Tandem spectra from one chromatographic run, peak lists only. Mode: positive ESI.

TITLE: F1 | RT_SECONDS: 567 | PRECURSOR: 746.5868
> 184.0746|100
> 185.0755|13
> 187.8293|10
> 308.3201|10
> 335.2691|13
> 337.2631|11
> 604.5220|10
> 605.4583|9
> 605.5518|10
> 746.5933|12
$$$$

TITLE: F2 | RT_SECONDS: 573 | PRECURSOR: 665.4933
> 247.1360|19
> 293.0914|18
> 294.2803|19
> 322.8538|20
> 353.2728|25
> 421.2638|21
> 495.2606|26
> 551.3243|44
> 552.3300|21
> 665.4940|100
$$$$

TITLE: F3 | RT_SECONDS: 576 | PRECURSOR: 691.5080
> 134.1044|17
> 161.1388|20
> 171.1017|17
> 184.0740|57
> 354.2235|19
> 354.2534|17
> 409.2550|28
> 688.4777|57
> 689.4849|23
> 691.5075|100
$$$$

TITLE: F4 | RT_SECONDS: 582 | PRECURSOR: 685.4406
> 87.0486|9
> 210.0953|6
> 227.1263|10
> 229.1391|8
> 319.2235|8
> 333.2015|9
> 399.2173|6
> 553.3221|6
> 683.4415|15
> 685.4477|100
$$$$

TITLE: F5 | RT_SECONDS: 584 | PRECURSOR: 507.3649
> 136.0798|12
> 184.0693|11
> 185.1145|14
> 213.2212|12
> 251.1240|35
> 313.2761|13
> 390.2216|13
> 424.1331|12
> 437.1851|13
> 507.3649|100
$$$$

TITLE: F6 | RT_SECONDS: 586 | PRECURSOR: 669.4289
> 87.0427|45
> 117.0928|18
> 157.1217|19
> 200.1258|13
> 229.1568|14
> 233.1757|14
> 261.1675|18
> 282.3293|14
> 667.4508|100
> 669.4302|82
$$$$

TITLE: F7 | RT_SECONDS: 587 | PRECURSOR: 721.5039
> 114.0505|18
> 131.0397|23
> 184.0717|100
> 185.0914|18
> 552.3442|20
> 607.3976|40
> 663.4484|19
> 685.4330|62
> 719.4589|20
> 719.5623|25
$$$$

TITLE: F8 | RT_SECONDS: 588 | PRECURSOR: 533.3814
> 165.1376|13
> 195.0988|24
> 223.0976|16
> 281.8184|14
> 282.2791|22
> 348.1662|14
> 381.8089|18
> 488.3745|13
> 531.3852|33
> 533.3794|100
$$$$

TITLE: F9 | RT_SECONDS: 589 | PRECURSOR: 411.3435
> 90.0450|12
> 139.0714|11
> 151.0763|10
> 159.0789|11
> 184.0735|11
> 231.1382|10
> 315.2345|14
> 391.4086|10
> 394.4506|12
> 411.3463|100
$$$$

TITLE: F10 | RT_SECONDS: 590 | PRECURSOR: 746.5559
> 117.0912|23
> 175.1314|26
> 184.0735|100
> 385.2784|31
> 605.5447|28
> 606.5499|19
> 664.4456|26
> 743.5085|20
> 743.5533|27
> 744.6008|28
$$$$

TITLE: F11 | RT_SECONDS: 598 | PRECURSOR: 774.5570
> 184.0722|100
> 185.0748|13
> 293.2099|12
> 495.4011|11
> 617.5166|11
> 633.5096|31
> 634.5181|9
> 635.5020|12
> 756.5530|21
> 757.5685|9
$$$$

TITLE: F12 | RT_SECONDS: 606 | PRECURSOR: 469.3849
> 81.0677|3
> 125.0587|4
> 180.0620|3
> 206.0204|4
> 217.0786|3
> 222.9995|4
> 247.1454|3
> 299.1116|3
> 327.0391|4
> 469.3850|100
$$$$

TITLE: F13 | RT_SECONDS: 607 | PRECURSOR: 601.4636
> 187.0805|7
> 191.1042|7
> 237.1054|7
> 245.0031|7
> 265.2307|9
> 334.9520|7
> 341.3159|7
> 482.4443|7
> 544.2969|7
> 601.4615|100
$$$$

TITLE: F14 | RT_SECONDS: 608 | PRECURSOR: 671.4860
> 87.0448|13
> 137.1023|12
> 335.2219|23
> 339.3010|13
> 445.2738|13
> 561.3809|14
> 611.3441|13
> 669.4666|24
> 669.9299|12
> 671.4867|100
$$$$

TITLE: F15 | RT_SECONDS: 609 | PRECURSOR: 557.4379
> 100.0753|7
> 163.1512|6
> 185.8970|7
> 252.9671|6
> 319.0150|6
> 347.1914|6
> 467.9500|6
> 511.3414|6
> 540.3762|6
> 557.4346|100
$$$$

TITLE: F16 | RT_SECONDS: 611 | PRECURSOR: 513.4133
> 157.0023|6
> 192.0731|8
> 254.2083|6
> 255.0616|6
> 327.8238|6
> 408.7889|10
> 456.1574|6
> 464.8853|6
> 469.3191|7
> 513.4124|100
$$$$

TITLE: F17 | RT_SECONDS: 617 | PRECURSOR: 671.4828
> 279.2008|14
> 334.2058|17
> 335.2181|22
> 337.1449|15
> 337.2727|15
> 339.2862|15
> 389.2254|20
> 392.2532|17
> 669.4686|100
> 671.4806|83
$$$$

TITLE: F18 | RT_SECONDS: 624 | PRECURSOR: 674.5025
> 87.0439|52
> 287.1494|47
> 315.2025|54
> 333.2517|51
> 335.2157|57
> 387.2741|49
> 421.2191|47
> 671.4773|100
> 672.4694|56
> 674.5034|89
$$$$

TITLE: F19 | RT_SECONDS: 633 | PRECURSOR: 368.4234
> 81.0672|10
> 130.9303|7
> 183.1870|6
> 294.2186|6
> 313.2569|7
> 324.3227|28
> 324.3792|8
> 325.3217|18
> 366.4142|7
> 368.4222|100
$$$$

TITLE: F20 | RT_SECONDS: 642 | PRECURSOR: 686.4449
> 157.1266|49
> 200.1256|51
> 261.1694|65
> 316.2162|45
> 354.7249|40
> 458.9631|45
> 501.3263|43
> 587.4772|44
> 618.9059|42
> 686.4456|100
$$$$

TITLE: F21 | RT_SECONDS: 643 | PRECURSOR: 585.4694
> 197.0833|3
> 245.1183|3
> 282.2791|5
> 316.7360|3
> 380.9471|3
> 459.3186|3
> 582.8685|3
> 583.3768|3
> 583.7587|3
> 585.4683|100
$$$$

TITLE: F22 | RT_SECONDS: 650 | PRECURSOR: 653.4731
> 93.0709|9
> 110.0669|9
> 264.2665|10
> 293.2046|14
> 317.2045|18
> 516.3737|8
> 517.3996|8
> 617.4813|11
> 617.8123|9
> 653.4752|100
$$$$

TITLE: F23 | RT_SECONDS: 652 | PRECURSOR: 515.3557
> 123.0748|13
> 256.2625|14
> 297.1551|15
> 298.2560|13
> 336.8121|15
> 344.3338|13
> 347.1689|14
> 513.3942|22
> 513.4857|15
> 515.3532|100
$$$$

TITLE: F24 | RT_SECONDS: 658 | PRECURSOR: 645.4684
> 141.0945|11
> 184.8927|12
> 232.1327|24
> 282.2750|19
> 333.2018|23
> 389.2269|28
> 627.4572|15
> 630.4819|13
> 643.5076|33
> 645.4681|100
$$$$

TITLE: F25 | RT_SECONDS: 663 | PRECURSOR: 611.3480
> 87.0428|15
> 170.9639|14
> 242.2758|14
> 263.1987|25
> 282.2820|23
> 311.2972|17
> 313.1818|100
> 314.1832|18
> 315.1826|15
> 553.3895|78
$$$$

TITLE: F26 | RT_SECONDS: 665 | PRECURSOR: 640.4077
> 110.0631|54
> 117.0971|71
> 313.1789|61
> 313.3089|81
> 360.9828|68
> 471.3517|60
> 553.3958|75
> 637.3801|56
> 638.5532|100
> 640.4065|94
$$$$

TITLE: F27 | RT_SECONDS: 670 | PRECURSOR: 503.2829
> 107.9664|14
> 158.9687|14
> 275.1610|14
> 295.1545|14
> 299.1740|14
> 338.1544|14
> 399.2476|16
> 457.2696|35
> 457.3427|16
> 503.2862|100
$$$$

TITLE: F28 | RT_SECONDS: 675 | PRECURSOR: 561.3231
> 173.0807|14
> 232.7543|15
> 280.8744|14
> 282.2788|28
> 308.3123|16
> 511.9432|14
> 557.4127|15
> 559.3823|37
> 559.5118|100
> 561.3202|60
$$$$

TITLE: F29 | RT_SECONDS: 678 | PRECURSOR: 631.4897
> 163.1007|21
> 199.2300|25
> 291.1880|25
> 369.0000|19
> 375.2519|21
> 386.0905|20
> 426.9716|21
> 437.1901|21
> 629.4734|93
> 631.4949|100
$$$$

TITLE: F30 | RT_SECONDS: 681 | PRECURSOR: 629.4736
> 90.9772|6
> 111.0474|6
> 226.9531|8
> 279.2677|6
> 299.2972|5
> 367.1911|6
> 375.2205|6
> 520.4069|5
> 597.6044|6
> 629.4721|100
$$$$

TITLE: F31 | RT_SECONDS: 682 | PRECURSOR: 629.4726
> 132.1088|6
> 183.0589|6
> 291.1949|7
> 317.2138|14
> 341.9031|7
> 373.2416|9
> 373.3105|9
> 557.4856|6
> 626.9668|7
> 629.4745|100
$$$$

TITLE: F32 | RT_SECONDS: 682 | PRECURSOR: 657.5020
> 244.8191|9
> 319.2275|14
> 322.8638|8
> 375.2447|8
> 438.1488|9
> 481.7232|9
> 631.0599|9
> 655.4880|100
> 655.5916|9
> 657.5062|55
$$$$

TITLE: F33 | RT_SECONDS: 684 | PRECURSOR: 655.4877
> 191.0240|6
> 319.2154|10
> 339.2908|6
> 357.2444|6
> 379.0202|6
> 386.8506|6
> 405.3409|8
> 415.2136|6
> 653.4881|6
> 655.4878|100
$$$$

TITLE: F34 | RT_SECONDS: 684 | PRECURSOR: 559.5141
> 184.8869|15
> 223.0257|16
> 244.1259|16
> 299.1968|15
> 332.0723|14
> 350.9541|18
> 489.3312|14
> 557.4668|26
> 557.5463|14
> 559.5184|100
$$$$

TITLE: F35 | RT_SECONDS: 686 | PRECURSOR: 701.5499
> 131.0392|14
> 226.9484|21
> 339.1954|15
> 359.2141|20
> 380.9575|15
> 631.4874|22
> 698.9910|19
> 699.4474|17
> 699.5150|34
> 701.5491|100
$$$$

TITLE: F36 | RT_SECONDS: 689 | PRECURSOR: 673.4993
> 107.0474|15
> 158.1248|14
> 176.0645|21
> 331.2006|14
> 335.2074|22
> 336.2213|21
> 389.2362|25
> 508.8537|13
> 570.6962|14
> 673.4965|100
$$$$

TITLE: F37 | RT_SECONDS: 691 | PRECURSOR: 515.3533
> 176.0642|13
> 257.2686|15
> 325.8065|13
> 346.7943|15
> 349.2344|13
> 371.1551|21
> 412.3589|14
> 476.3065|17
> 513.4078|38
> 515.3580|100
$$$$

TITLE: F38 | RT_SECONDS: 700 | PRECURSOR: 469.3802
> 162.9939|87
> 211.0644|42
> 232.9005|61
> 300.9405|37
> 336.0193|38
> 344.2239|41
> 350.8573|41
> 399.1788|42
> 409.2460|43
> 469.3827|100
$$$$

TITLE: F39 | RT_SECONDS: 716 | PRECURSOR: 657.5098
> 120.9825|16
> 183.1378|20
> 238.0009|16
> 271.1499|15
> 303.1728|17
> 375.2503|14
> 447.1470|19
> 568.0563|15
> 655.4877|40
> 657.5063|100
$$$$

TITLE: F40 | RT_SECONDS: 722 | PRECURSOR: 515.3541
> 139.0808|15
> 172.9740|15
> 174.9956|18
> 184.8876|15
> 185.1310|16
> 275.2697|15
> 353.1547|15
> 469.3682|18
> 513.4658|16
> 515.3508|100
$$$$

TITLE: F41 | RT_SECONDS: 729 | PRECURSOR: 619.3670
> 130.1018|12
> 138.0560|14
> 191.0277|12
> 198.0728|15
> 205.0405|16
> 302.8230|13
> 304.8674|13
> 573.3715|18
> 617.4420|13
> 619.3651|100
$$$$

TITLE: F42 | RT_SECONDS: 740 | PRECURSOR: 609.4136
> 87.0446|16
> 150.9294|15
> 177.0285|18
> 256.9597|21
> 347.2576|17
> 395.2160|18
> 442.2239|20
> 461.2565|17
> 606.4272|18
> 609.4100|100
$$$$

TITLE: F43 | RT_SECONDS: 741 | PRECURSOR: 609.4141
> 216.9189|14
> 238.9214|14
> 283.0114|15
> 290.8501|13
> 342.8791|16
> 436.2965|17
> 473.2374|15
> 588.3746|16
> 607.4686|18
> 609.4113|100
$$$$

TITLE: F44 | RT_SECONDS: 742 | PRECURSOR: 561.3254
> 90.9767|17
> 162.9917|15
> 313.3040|16
> 357.1528|23
> 391.3033|15
> 515.3246|15
> 559.3835|80
> 559.5169|38
> 559.5959|21
> 561.3244|100
$$$$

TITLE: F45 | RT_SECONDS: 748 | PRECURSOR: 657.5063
> 90.9755|12
> 200.9506|11
> 226.9615|10
> 317.2078|14
> 318.2120|13
> 319.2192|14
> 373.2322|16
> 375.2539|10
> 376.3676|10
> 657.5058|100
$$$$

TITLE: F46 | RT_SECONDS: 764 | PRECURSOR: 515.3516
> 135.0010|17
> 242.8479|13
> 243.9364|13
> 259.9345|17
> 283.2694|14
> 301.1738|15
> 369.2311|15
> 471.0283|14
> 513.4012|20
> 515.3514|100
$$$$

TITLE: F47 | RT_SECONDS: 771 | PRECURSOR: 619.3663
> 107.9667|15
> 203.1205|14
> 280.9948|15
> 317.1077|15
> 323.0504|16
> 365.7340|15
> 440.9046|21
> 538.7600|14
> 573.3612|21
> 619.3658|100
$$$$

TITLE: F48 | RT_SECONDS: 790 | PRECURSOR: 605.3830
> 123.1170|19
> 197.0836|18
> 302.8575|19
> 427.7851|19
> 470.0774|18
> 536.2261|17
> 537.3949|100
> 538.3973|55
> 539.4042|38
> 603.3976|69
$$$$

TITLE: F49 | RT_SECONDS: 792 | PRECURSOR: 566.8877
> 90.9745|43
> 158.9630|60
> 159.9648|15
> 226.9500|100
> 230.9805|14
> 299.1353|16
> 332.1815|16
> 362.9332|21
> 371.1631|15
> 455.1461|17
$$$$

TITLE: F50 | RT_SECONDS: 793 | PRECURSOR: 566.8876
> 90.9743|24
> 158.9649|45
> 162.9936|10
> 226.9494|100
> 227.9553|12
> 252.8814|10
> 266.2741|9
> 337.2222|9
> 362.9295|13
> 565.3834|12
$$$$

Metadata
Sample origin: Mus musculus
Acquired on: maXis
Method: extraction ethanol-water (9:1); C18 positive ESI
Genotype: specific pathogen free
Sex: female
Health: healthy
Extract: ethanol-water (9:1)
Title: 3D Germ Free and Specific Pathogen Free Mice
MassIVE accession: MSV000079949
